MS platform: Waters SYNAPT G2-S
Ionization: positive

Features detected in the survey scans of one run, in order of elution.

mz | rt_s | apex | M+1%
322.990 | 1164 | 1.0e3 | -
414.953 | 1164 | 6.5e2 | -
171.149 | 1164 | 6.0e2 | -
226.011 | 1165 | 6.1e2 | -
398.976 | 1165 | 6.1e2 | -
708.132 | 1166 | 6.1e2 | -
214.955 | 1168 | 5.1e2 | -
301.019 | 1169 | 5.3e2 | -
338.967 | 1170 | 1.1e3 | -
415.040 | 1171 | 5.7e2 | -
262.981 | 1171 | 5.6e2 | -
785.230 | 1171 | 5.3e2 | -
782.153 | 1175 | 6.3e2 | -
360.957 | 1177 | 4.8e2 | -
528.514 | 1179 | 6.6e2 | -
143.039 | 1180 | 8.8e2 | -
159.008 | 1183 | 2.2e3 | -
366.409 | 1183 | 4.8e2 | -
538.165 | 1184 | 6.3e2 | -
786.232 | 1184 | 4.8e2 | -
762.213 | 1185 | 5.5e2 | -
257.968 | 1195 | 7.4e2 | -
785.236 | 1198 | 5.2e2 | -
761.225 | 1206 | 1.5e3 | -
785.234 | 1209 | 4.9e2 | -
322.990 | 1211 | 6.6e2 | -
420.968 | 1211 | 6.1e2 | -
528.513 | 1211 | 5.1e2 | -
158.013 | 1212 | 1.6e3 | -
214.954 | 1212 | 5.4e2 | -
101.008 | 1212 | 5.3e2 | -
781.154 | 1215 | 1.1e3 | -
460.479 | 1216 | 4.9e2 | -
389.397 | 1218 | 5.9e2 | -
537.165 | 1219 | 8.1e2 | -
415.036 | 1220 | 7.0e2 | -
801.254 | 1222 | 7.2e2 | -
688.198 | 1223 | 8.4e2 | -
225.009 | 1225 | 5.4e2 | -
786.233 | 1227 | 5.1e2 | -
124.087 | 1231 | 5.7e2 | -
762.224 | 1231 | 5.3e2 | -
570.603 | 1237 | 5.1e2 | -
801.254 | 1241 | 4.7e2 | -
707.121 | 1244 | 5.7e2 | 54
125.025 | 1258 | 6.1e2 | -
801.244 | 1261 | 1.3e3 | -
537.164 | 1261 | 8.3e2 | 26
341.017 | 1261 | 6.1e2 | -
322.988 | 1262 | 5.3e2 | -
631.112 | 1262 | 4.9e2 | -
780.149 | 1266 | 1.2e3 | -
415.036 | 1269 | 5.0e2 | -
570.596 | 1270 | 6.1e2 | -
102.968 | 1272 | 6.2e2 | -
785.229 | 1277 | 6.3e2 | -
422.470 | 1277 | 4.9e2 | -
836.248 | 1288 | 5.6e2 | -
801.244 | 1293 | 1.2e3 | -
338.966 | 1293 | 5.0e2 | -
613.176 | 1294 | 6.0e2 | -
528.513 | 1294 | 5.8e2 | -
631.110 | 1295 | 5.4e2 | -
169.133 | 1295 | 5.2e2 | -
706.134 | 1298 | 1.0e3 | -
241.988 | 1298 | 5.2e2 | -
460.477 | 1306 | 6.5e2 | -
779.149 | 1309 | 1.8e3 | -
708.132 | 1309 | 5.3e2 | -
142.035 | 1322 | 7.0e2 | -
835.239 | 1324 | 1.5e3 | -
762.222 | 1328 | 9.0e2 | 19
782.147 | 1331 | 6.5e2 | -
802.244 | 1345 | 8.5e2 | -
530.529 | 1345 | 4.9e2 | -
194.153 | 1350 | 5.4e2 | -
614.177 | 1351 | 4.8e2 | -
415.036 | 1363 | 5.6e2 | -
402.408 | 1364 | 4.9e2 | -
687.203 | 1365 | 1.6e3 | -
708.123 | 1365 | 4.8e2 | -
802.244 | 1374 | 7.4e2 | -
785.226 | 1377 | 5.6e2 | -
803.240 | 1385 | 5.0e2 | -
613.176 | 1388 | 5.9e2 | -
528.513 | 1389 | 4.8e2 | -
762.224 | 1392 | 6.6e2 | -
708.127 | 1394 | 7.3e2 | -
836.235 | 1395 | 8.2e2 | -
781.152 | 1397 | 9.5e2 | -
530.526 | 1403 | 4.8e2 | -
240.986 | 1406 | 5.5e2 | -
133.063 | 1411 | 5.1e2 | -
708.129 | 1412 | 6.0e2 | -
171.148 | 1415 | 5.3e2 | -
429.087 | 1421 | 5.2e2 | -
230.248 | 1423 | 6.9e2 | 27
785.232 | 1423 | 5.8e2 | -
613.189 | 1425 | 4.9e2 | 51
356.070 | 1426 | 4.9e2 | -
708.129 | 1431 | 5.5e2 | 38
460.478 | 1439 | 5.7e2 | -
281.090 | 1442 | 6.0e2 | -
782.147 | 1445 | 6.7e2 | -
240.988 | 1451 | 5.1e2 | -
335.341 | 1453 | 6.0e2 | -
706.139 | 1455 | 6.6e2 | -
460.475 | 1459 | 5.0e2 | -
707.122 | 1461 | 7.7e2 | -
230.251 | 1462 | 5.6e2 | -
130.159 | 1479 | 5.3e2 | -
